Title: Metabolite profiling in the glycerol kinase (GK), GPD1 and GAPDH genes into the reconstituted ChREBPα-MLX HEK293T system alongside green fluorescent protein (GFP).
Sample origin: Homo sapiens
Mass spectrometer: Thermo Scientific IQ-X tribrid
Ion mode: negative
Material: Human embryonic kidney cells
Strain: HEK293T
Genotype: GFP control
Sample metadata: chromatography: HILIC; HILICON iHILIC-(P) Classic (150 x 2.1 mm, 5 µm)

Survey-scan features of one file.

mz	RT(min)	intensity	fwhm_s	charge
289.104	6.73	1.4e4	8	-
199.025	6.73	1.4e4	6	-
175.061	6.76	1.8e5	8	-
161.057	6.76	1.7e5	8	-
174.023	6.76	1.5e5	8	-
140.035	6.76	1.0e5	8	-
248.023	6.76	3.9e4	6	-
191.056	6.76	3.8e4	11	-
289.069	6.76	2.9e4	8	-
472.130	6.76	2.7e4	8	-
259.093	6.76	2.5e4	8	-
116.928	6.76	2.1e4	20	-
199.072	6.76	2.1e4	8	-
130.033	6.76	1.7e4	6	-
243.098	6.76	1.5e4	24	-
173.093	6.78	1.8e5	6	1
208.934	6.78	4.6e4	9	-
275.054	6.78	4.2e4	11	-
172.958	6.78	3.9e4	12	-
140.996	6.78	3.5e4	23	-
157.050	6.78	3.1e4	24	-
327.086	6.78	3.1e4	8	-
194.906	6.78	2.6e4	9	-
206.075	6.78	2.2e4	14	-
330.061	6.78	2.1e4	8	-
358.125	6.78	2.1e4	14	-
210.931	6.78	1.8e4	9	-
176.039	6.78	1.5e4	14	-
291.066	6.78	1.4e4	11	-
161.045	6.81	2.2e5	11	1
267.065	6.81	1.2e5	9	1
166.054	6.81	6.5e4	20	-
162.023	6.81	5.8e4	9	-
223.025	6.81	4.8e4	8	-
117.056	6.81	3.7e4	9	-
170.997	6.81	3.1e4	12	-
194.046	6.81	2.7e4	8	-
318.042	6.81	2.6e4	9	-
217.083	6.81	2.4e4	11	-
238.075	6.81	2.3e4	8	-
565.137	6.81	2.0e4	6	-
193.035	6.81	2.0e4	8	-
205.035	6.81	1.9e4	9	-
99.045	6.81	1.8e4	18	-
277.050	6.81	1.4e4	11	-
275.088	6.83	1.1e5	6	1
203.056	6.83	9.5e4	8	-
486.109	6.83	8.6e4	6	-
399.095	6.83	8.5e4	6	-
265.148	6.83	7.5e4	12	-
115.040	6.83	6.9e4	9	-
129.019	6.83	6.4e4	8	-
264.054	6.83	5.5e4	8	-
281.081	6.83	5.4e4	8	1
206.049	6.83	5.4e4	6	-
229.083	6.83	4.2e4	12	-
369.121	6.83	3.9e4	14	-
443.121	6.83	3.4e4	6	-
187.072	6.83	2.8e4	8	-
214.072	6.83	2.5e4	9	-
159.030	6.83	2.2e4	8	-
377.002	6.83	2.0e4	6	-
319.934	6.83	1.9e4	8	-
275.944	6.83	1.6e4	8	-
174.077	6.83	1.4e4	6	-
292.104	6.83	1.4e4	6	-
382.104	6.86	1.3e5	6	-
470.114	6.86	4.3e4	6	-
115.051	6.86	1.8e4	8	-
407.080	6.88	1.3e5	6	-
245.078	6.88	4.1e4	9	-
258.062	6.88	2.7e4	8	-
286.978	6.91	1.1e5	15	-
271.004	6.91	6.7e4	15	-
572.079	6.91	4.2e4	8	1
364.092	6.91	3.2e4	15	1
335.095	6.91	1.9e4	13	-
164.000	6.91	1.6e4	12	-
125.007	6.93	2.0e5	7	-
106.981	6.93	5.0e4	7	-
999.109	6.93	4.7e4	4	-
537.007	6.93	3.9e4	10	-
81.953	6.93	3.8e4	7	-
374.037	6.93	2.1e4	7	-
263.070	6.93	2.0e4	9	-
521.033	6.93	1.9e4	10	-
124.373	6.93	1.7e4	9	-
662.021	6.93	1.6e4	9	-
111.947	6.93	1.6e4	6	-
196.028	6.93	1.5e4	9	-
787.036	6.93	1.4e4	10	-
307.060	6.96	9.6e4	9	1
241.012	6.96	5.2e4	9	-
503.112	6.96	2.0e4	9	-
503.044	6.96	1.7e4	7	-
418.096	6.96	1.6e4	9	-
304.070	6.98	4.8e4	15	1
378.097	6.98	4.1e4	12	-
324.087	6.98	2.2e4	7	-
306.100	7.01	2.0e5	10	1
72.009	7.01	1.6e5	9	-
245.095	7.01	1.2e5	7	-
305.104	7.01	5.3e4	10	-
250.039	7.01	2.7e4	9	-
244.098	7.01	2.4e4	6	-
236.060	7.01	1.5e4	7	-
366.121	7.01	1.5e4	7	-
322.095	7.03	2.0e5	7	1
382.104	7.03	1.5e5	7	-
267.065	7.03	9.6e4	7	-
129.019	7.03	8.0e4	9	-
159.030	7.03	5.7e4	9	-
399.095	7.03	5.7e4	6	-
321.098	7.03	4.3e4	7	-
299.024	7.03	3.3e4	7	-
188.056	7.03	2.5e4	10	-
247.093	7.03	2.0e4	7	-
281.021	7.03	1.8e4	7	-
156.007	7.03	1.6e4	7	-
413.110	7.06	6.2e4	6	-
118.057	7.06	6.0e4	10	3
508.128	7.06	4.5e4	7	1
328.125	7.06	4.0e4	7	-
280.104	7.06	3.5e4	17	-
160.061	7.06	3.4e4	22	-
297.076	7.06	3.0e4	9	-
234.044	7.06	3.0e4	7	-
202.036	7.06	2.8e4	10	-
431.091	7.06	2.7e4	15	-
279.065	7.06	2.4e4	7	-
336.111	7.06	2.3e4	6	-
186.088	7.06	2.1e4	7	-
443.121	7.06	1.7e4	7	-
412.114	7.06	1.6e4	6	-
275.065	7.06	1.5e4	6	-
265.047	7.06	1.4e4	9	-
245.043	7.08	2.0e5	8	1
397.116	7.08	1.8e5	8	1
383.114	7.08	1.2e5	7	1
263.016	7.08	7.4e4	9	-
427.126	7.08	5.7e4	25	1
250.093	7.08	5.4e4	7	-
396.119	7.08	4.6e4	8	-
145.014	7.08	3.9e4	8	-
189.040	7.08	3.6e4	19	-
194.049	7.08	3.5e4	8	-
209.066	7.08	3.3e4	9	-
287.038	7.08	3.3e4	10	-
219.026	7.08	2.3e4	9	-
189.077	7.08	1.9e4	12	-
334.081	7.08	1.7e4	7	-
426.130	7.08	1.4e4	15	-
220.028	7.11	2.1e5	8	1
202.018	7.11	1.7e5	9	1
120.012	7.11	8.2e4	9	-
188.067	7.11	6.9e4	9	-
243.027	7.11	6.1e4	11	-
119.035	7.11	5.8e4	21	-
204.033	7.11	5.3e4	9	-
86.025	7.11	5.2e4	9	-
186.041	7.11	4.6e4	8	-
232.082	7.11	3.3e4	8	-
185.057	7.11	2.7e4	11	-
218.067	7.11	2.5e4	9	-
193.035	7.11	2.2e4	12	-
242.052	7.11	1.7e4	17	-
344.146	7.11	1.6e4	9	-
191.050	7.11	1.5e4	6	-
168.030	7.11	1.5e4	6	-
200.056	7.13	2.0e5	8	1
197.056	7.13	1.0e5	14	1
208.934	7.13	2.6e4	11	-
376.136	7.13	2.5e4	9	-
430.230	7.13	2.4e4	9	-
215.042	7.13	1.9e4	11	-
267.072	7.16	1.1e5	11	1
175.061	7.16	7.8e4	9	-
347.075	7.16	5.1e4	15	-
311.099	7.16	3.9e4	8	-
283.030	7.16	3.7e4	12	-
361.007	7.16	3.3e4	11	-
116.928	7.16	2.9e4	18	-
153.067	7.16	2.7e4	12	-
436.113	7.16	2.0e4	9	-
546.172	7.16	2.0e4	9	-
293.010	7.16	1.7e4	9	-
229.029	7.16	1.6e4	8	-
185.039	7.16	1.6e4	15	-
399.131	7.16	1.5e4	8	-
141.049	7.16	1.4e4	12	-
366.109	7.18	2.0e5	12	-
237.055	7.18	1.1e5	9	1
432.129	7.18	8.8e4	9	1
547.169	7.18	8.0e4	9	1
85.029	7.18	7.6e4	18	-
305.064	7.18	5.3e4	8	-
403.555	7.18	3.6e4	8	-
95.014	7.18	3.6e4	14	-
808.118	7.18	2.7e4	8	-
181.014	7.18	2.7e4	9	-
